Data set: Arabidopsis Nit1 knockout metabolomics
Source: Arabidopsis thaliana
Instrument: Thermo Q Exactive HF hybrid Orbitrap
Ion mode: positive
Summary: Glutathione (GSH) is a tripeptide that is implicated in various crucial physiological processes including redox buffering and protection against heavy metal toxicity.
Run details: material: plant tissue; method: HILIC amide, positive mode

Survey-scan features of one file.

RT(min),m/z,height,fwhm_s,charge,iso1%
0.88,518.369,1.6e6,2,1,24
0.88,371.316,9.7e5,2,-,-
0.88,608.525,7.7e5,2,1,46
0.88,419.316,6.2e5,2,1,25
0.89,403.233,1.8e6,2,1,23
0.89,391.285,1.1e6,2,1,28
0.89,376.306,1.0e6,2,1,24
0.89,149.023,9.2e5,1,-,-
0.89,359.280,7.5e5,2,-,-
0.91,149.024,4.6e6,1,1,8
0.91,364.270,4.0e6,2,1,22
0.91,347.243,1.6e6,2,1,20
0.91,205.086,1.3e6,2,-,-
0.91,313.144,7.2e5,2,-,-
0.91,317.115,6.8e5,2,-,-
0.91,269.248,6.7e5,2,1,14
0.91,347.165,6.5e5,2,-,-
0.91,231.159,1.2e6,2,-,-
0.91,227.201,1.1e6,2,-,-
0.91,248.053,1.1e6,2,-,-
0.91,229.180,8.5e5,2,-,-
0.91,186.131,8.1e5,2,-,-
0.91,250.051,5.3e5,2,-,-
0.92,98.984,8.2e5,2,-,-
0.92,292.176,8.2e5,2,-,-
0.94,306.301,1.4e6,2,1,20
0.94,61.040,1.1e6,9,-,-
0.94,340.249,1.0e6,2,1,20
0.94,289.274,9.1e5,2,-,-
0.94,269.202,7.6e5,2,1,30
0.94,106.050,7.2e5,11,-,-
0.94,246.170,7.1e5,2,-,-
0.94,236.113,6.8e5,1,-,-
0.94,230.175,5.9e5,3,-,-
0.95,338.342,4.6e6,2,1,22
0.95,254.212,9.8e5,2,-,-
0.95,292.285,6.1e5,2,-,-
0.95,275.259,5.7e5,2,-,-
0.95,256.077,5.4e5,2,-,-
0.95,187.127,5.0e6,2,-,-
0.95,169.122,4.7e6,2,1,10
0.95,208.170,3.1e6,2,-,-
0.95,318.110,2.8e6,2,1,18
0.95,209.154,2.2e6,3,1,13
0.95,364.115,2.2e6,2,1,18
0.95,424.283,1.9e6,2,1,22
0.95,348.120,1.3e6,4,1,21
0.95,209.178,1.1e6,2,1,15
0.95,191.143,1.1e6,2,-,-
0.95,218.121,1.0e6,2,-,-
0.95,408.309,8.7e5,2,-,-
0.95,95.049,8.4e5,2,-,-
0.95,181.122,8.0e5,3,-,-
0.95,211.133,7.9e5,4,-,-
0.95,173.133,7.6e5,2,-,-
0.95,183.993,6.7e5,2,-,-
0.95,107.070,6.4e5,3,-,-
0.95,195.102,6.3e5,2,-,-
0.95,227.128,6.3e5,2,-,-
0.95,431.385,5.5e5,2,-,-
0.96,264.254,5.2e6,2,1,16
0.96,158.154,4.6e6,2,1,9
0.96,192.138,3.7e6,2,1,12
0.96,354.337,3.1e6,2,1,26
0.96,291.102,2.8e6,2,1,11
0.96,220.097,1.8e6,2,1,12
0.96,160.076,1.7e6,5,1,9
0.96,221.132,7.6e5,2,-,-
0.96,336.326,7.5e5,3,1,25
0.96,236.092,7.2e5,2,-,-
0.96,153.091,6.2e5,4,-,-
0.97,308.280,1.6e6,2,-,-
0.97,176.071,1.4e6,2,-,-
0.97,256.155,8.0e5,4,-,-
0.97,291.253,7.0e5,2,-,-
0.97,288.254,6.6e5,2,-,-
0.97,202.144,6.6e5,3,-,-
0.97,167.107,6.2e5,4,-,-
0.98,239.128,1.9e6,2,1,17
0.98,163.075,1.2e6,2,-,-
0.98,217.107,1.0e6,2,-,-
0.98,216.160,9.4e5,3,-,-
0.98,242.139,7.1e5,3,-,-
0.98,306.192,6.7e5,2,-,-
0.98,234.134,6.0e5,4,-,-
0.98,332.280,4.7e6,2,1,18
0.98,170.118,2.8e6,10,-,-
0.98,191.180,2.1e6,2,1,15
0.98,205.097,1.7e6,2,-,-
0.98,179.064,8.0e5,2,-,-
0.98,135.117,7.8e5,2,-,-
0.98,420.178,7.6e5,1,-,-
0.98,390.314,7.2e5,2,-,-
0.98,391.123,7.0e5,2,-,-
0.98,169.086,6.9e5,2,-,-
0.98,183.078,6.5e5,2,-,-
0.98,172.133,6.4e5,2,-,-
0.99,376.306,1.7e6,2,1,19
0.99,130.065,1.6e6,3,1,8
0.99,422.375,1.2e6,2,1,25
0.99,179.085,5.5e5,2,-,-
1.00,153.128,1.9e6,2,1,12
1.00,217.162,7.4e5,3,-,-
1.00,191.082,6.4e5,2,-,-
1.00,171.138,6.0e5,2,-,-
1.00,153.055,5.3e5,2,-,-
1.00,200.201,5.3e5,2,-,-
1.01,201.066,1.3e6,2,-,-
1.01,227.976,8.6e5,2,-,-
1.01,285.254,7.8e5,2,-,-
1.01,197.117,7.3e5,5,-,-
1.01,228.087,5.7e5,2,-,-
1.02,88.076,3.9e6,4,-,-
1.02,116.053,3.0e6,2,-,-
1.02,256.227,2.7e6,2,1,17
1.02,258.134,1.9e6,2,1,9
1.02,225.978,1.9e6,3,-,-
1.02,257.223,1.8e6,2,1,13
1.02,224.186,1.7e6,3,1,8
1.02,164.056,1.1e6,2,-,-
1.02,289.253,9.5e5,2,1,22
1.02,124.087,7.5e5,7,-,-
1.02,131.107,6.4e5,2,-,-
1.02,73.065,5.6e5,5,-,-
1.02,201.048,2.4e6,2,1,13
1.02,183.065,1.4e6,2,-,-
1.02,242.212,1.2e6,2,1,18
1.02,172.170,8.7e5,2,-,-
1.02,263.082,5.6e5,2,-,-
1.02,136.076,5.3e5,2,-,-
1.03,266.152,3.9e6,2,-,-
1.03,180.160,3.5e6,2,1,9
1.03,250.178,2.9e6,2,-,-
1.03,107.070,1.6e6,2,-,-
1.03,273.254,1.5e6,2,1,18
1.03,175.148,1.2e6,2,-,-
1.03,244.191,9.2e5,2,-,-
1.03,89.060,7.8e5,4,-,-
1.03,391.123,7.6e5,2,-,-
1.03,421.133,7.4e5,2,-,-
1.03,600.418,7.2e5,3,1,53
1.03,109.101,7.1e5,3,-,-
1.03,402.071,6.7e5,2,-,-
1.03,432.238,6.1e5,2,1,33
1.03,211.963,5.8e5,2,-,-
1.04,211.170,2.5e6,2,1,12
1.04,193.159,1.9e6,2,1,16
1.04,318.124,6.1e5,2,-,-
1.05,256.155,5.3e6,2,1,13
1.05,204.142,3.9e6,2,-,-
1.05,223.060,3.4e6,2,1,11
1.05,187.115,2.5e6,2,-,-
1.05,95.086,1.2e6,3,-,-
1.05,277.084,9.1e5,2,-,-
1.05,593.276,8.3e5,2,1,36
1.05,197.154,6.9e5,2,-,-
1.05,252.136,5.5e5,2,-,-
1.05,179.143,5.4e5,2,-,-
1.05,220.083,5.1e6,2,1,8
1.05,183.102,2.0e6,2,-,-
1.05,363.160,1.9e6,2,-,-
1.05,166.144,1.4e6,2,-,-
1.05,221.075,1.4e6,2,-,-
1.05,203.082,1.0e6,2,-,-
1.05,220.108,6.5e5,2,-,-
1.06,200.165,4.0e6,2,-,-
1.06,236.093,3.8e6,3,1,10
1.06,176.071,2.7e6,2,-,-
1.06,190.126,1.0e6,2,-,-
1.07,235.137,2.5e6,2,-,-
1.07,372.348,1.7e6,2,-,-
1.07,206.081,1.2e6,1,-,-
1.07,206.067,6.8e5,2,-,-
1.07,426.358,5.3e5,2,-,-
1.08,205.669,1.7e6,2,-,-
1.08,93.070,6.7e5,2,-,-
1.09,403.245,2.3e6,2,-,-
1.09,425.227,2.1e6,2,-,-
1.09,198.676,1.8e6,1,-,-
1.09,187.102,1.6e6,2,-,-
1.09,260.179,8.9e5,2,-,-
1.09,96.081,7.3e5,2,-,-
1.09,121.101,7.3e5,3,-,-
1.09,201.340,6.3e5,2,-,-
1.10,251.186,2.8e6,3,1,8
1.10,92.037,1.2e6,4,-,-
1.10,237.070,1.1e6,2,-,-
1.10,63.998,1.1e6,3,-,-
1.10,91.054,7.2e5,4,-,-
1.10,275.215,6.5e5,3,-,-
1.10,246.164,5.5e5,4,-,-
1.10,135.102,1.1e6,2,-,-
1.10,277.119,8.8e5,2,-,-
1.10,471.379,7.9e5,2,-,-
1.11,119.053,4.9e6,2,-,-
1.11,118.065,2.2e6,15,-,-
1.11,131.061,1.7e6,2,-,-
1.11,355.064,1.2e6,2,-,-
1.11,111.092,7.0e5,6,-,-
1.11,173.071,6.0e5,2,-,-
